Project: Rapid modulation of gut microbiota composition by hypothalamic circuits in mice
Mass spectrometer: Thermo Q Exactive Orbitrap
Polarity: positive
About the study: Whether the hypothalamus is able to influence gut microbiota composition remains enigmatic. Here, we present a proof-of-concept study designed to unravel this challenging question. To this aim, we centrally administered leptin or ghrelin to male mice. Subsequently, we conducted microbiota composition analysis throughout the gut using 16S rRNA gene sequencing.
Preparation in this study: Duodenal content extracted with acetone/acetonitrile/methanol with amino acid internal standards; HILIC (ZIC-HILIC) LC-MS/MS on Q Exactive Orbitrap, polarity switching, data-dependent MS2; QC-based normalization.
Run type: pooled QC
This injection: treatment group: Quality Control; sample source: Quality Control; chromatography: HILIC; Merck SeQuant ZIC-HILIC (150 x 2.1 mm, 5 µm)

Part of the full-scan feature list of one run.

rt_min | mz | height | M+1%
0.10 | 60.081 | 3.6e5 | -
0.10 | 61.040 | 3.0e5 | -
0.16 | 102.091 | 4.7e5 | -
0.16 | 79.990 | 4.2e5 | -
0.43 | 105.042 | 8.9e5 | -
0.43 | 64.016 | 8.3e5 | 3
0.43 | 76.039 | 4.9e5 | -
0.43 | 60.081 | 3.2e5 | -
0.43 | 96.057 | 5.6e4 | -
0.43 | 126.022 | 4.5e4 | -
0.48 | 114.062 | 1.0e5 | -
0.59 | 130.159 | 1.8e6 | -
0.59 | 123.055 | 7.5e5 | -
0.59 | 79.990 | 3.8e5 | -
0.59 | 61.040 | 3.0e5 | -
0.59 | 744.552 | 4.5e4 | -
0.59 | 95.056 | 4.1e4 | -
0.59 | 114.034 | 3.6e4 | -
0.65 | 60.081 | 3.5e5 | -
0.65 | 95.057 | 5.4e4 | -
0.76 | 146.980 | 1.2e6 | -
0.87 | 309.242 | 1.0e6 | -
0.87 | 634.540 | 6.8e5 | -
0.87 | 312.289 | 2.1e5 | -
0.92 | 369.351 | 1.3e6 | 26
0.92 | 372.310 | 1.1e6 | -
0.92 | 355.284 | 9.3e5 | -
0.92 | 263.237 | 3.6e5 | -
0.92 | 295.226 | 2.9e5 | -
0.92 | 200.164 | 1.4e5 | -
0.92 | 377.323 | 1.2e5 | -
0.92 | 119.085 | 5.1e4 | -
0.98 | 275.142 | 2.0e6 | -
0.98 | 121.065 | 9.0e5 | -
0.98 | 171.149 | 8.1e5 | -
0.98 | 99.080 | 6.5e5 | -
0.98 | 224.186 | 5.8e5 | -
0.98 | 139.112 | 5.2e5 | -
0.98 | 180.102 | 5.0e5 | -
0.98 | 324.289 | 5.0e5 | -
0.98 | 371.279 | 4.3e5 | -
0.98 | 105.070 | 3.5e5 | -
0.98 | 337.237 | 3.0e5 | -
0.98 | 212.128 | 2.7e5 | -
0.98 | 210.112 | 2.4e5 | -
0.98 | 339.253 | 2.3e5 | -
0.98 | 251.185 | 2.3e5 | -
0.98 | 300.289 | 2.2e5 | -
0.98 | 118.065 | 2.1e5 | -
0.98 | 83.081 | 1.9e5 | -
0.98 | 326.305 | 1.5e5 | -
0.98 | 269.174 | 1.5e5 | -
0.98 | 321.242 | 1.4e5 | -
0.98 | 239.164 | 1.2e5 | -
0.98 | 83.049 | 8.6e4 | -
0.98 | 280.263 | 7.0e4 | -
0.98 | 322.274 | 6.2e4 | -
1.04 | 261.126 | 1.2e6 | -
1.04 | 84.057 | 1.1e6 | -
1.04 | 60.045 | 1.1e6 | -
1.04 | 130.050 | 7.9e5 | -
1.04 | 239.149 | 6.1e5 | -
1.04 | 61.040 | 5.7e5 | -
1.04 | 291.170 | 4.8e5 | -
1.04 | 226.144 | 4.4e5 | -
1.04 | 358.233 | 2.6e5 | -
1.04 | 229.154 | 2.5e5 | -
1.04 | 321.147 | 2.4e5 | -
1.04 | 520.329 | 2.1e5 | -
1.04 | 277.154 | 1.9e5 | -
1.04 | 259.165 | 1.6e5 | -
1.04 | 191.085 | 1.5e5 | -
1.04 | 172.133 | 1.3e5 | -
1.04 | 186.149 | 1.2e5 | -
1.09 | 210.149 | 1.4e6 | -
1.09 | 219.080 | 7.7e5 | -
1.09 | 181.133 | 2.9e5 | -
1.09 | 413.275 | 2.7e5 | -
1.09 | 385.244 | 2.2e5 | -
1.09 | 208.133 | 1.7e5 | -
1.09 | 300.191 | 1.5e5 | -
1.09 | 128.070 | 1.1e5 | -
1.09 | 216.196 | 1.0e5 | -
1.09 | 284.186 | 6.6e4 | -
1.09 | 182.117 | 6.1e4 | -
1.15 | 215.139 | 1.5e6 | -
1.15 | 201.123 | 1.4e6 | -
1.15 | 144.102 | 4.2e5 | -
1.15 | 136.112 | 2.0e5 | -
1.15 | 167.118 | 8.5e4 | -
1.21 | 217.118 | 4.8e5 | -
1.21 | 112.076 | 2.5e5 | -
1.21 | 174.128 | 2.3e5 | -
1.21 | 150.091 | 1.1e5 | -
1.21 | 166.122 | 8.8e4 | -
1.26 | 88.039 | 8.0e5 | -
1.26 | 71.060 | 2.5e5 | -
1.26 | 123.085 | 2.0e5 | -
1.26 | 373.258 | 1.8e5 | -
1.26 | 278.159 | 1.6e5 | -
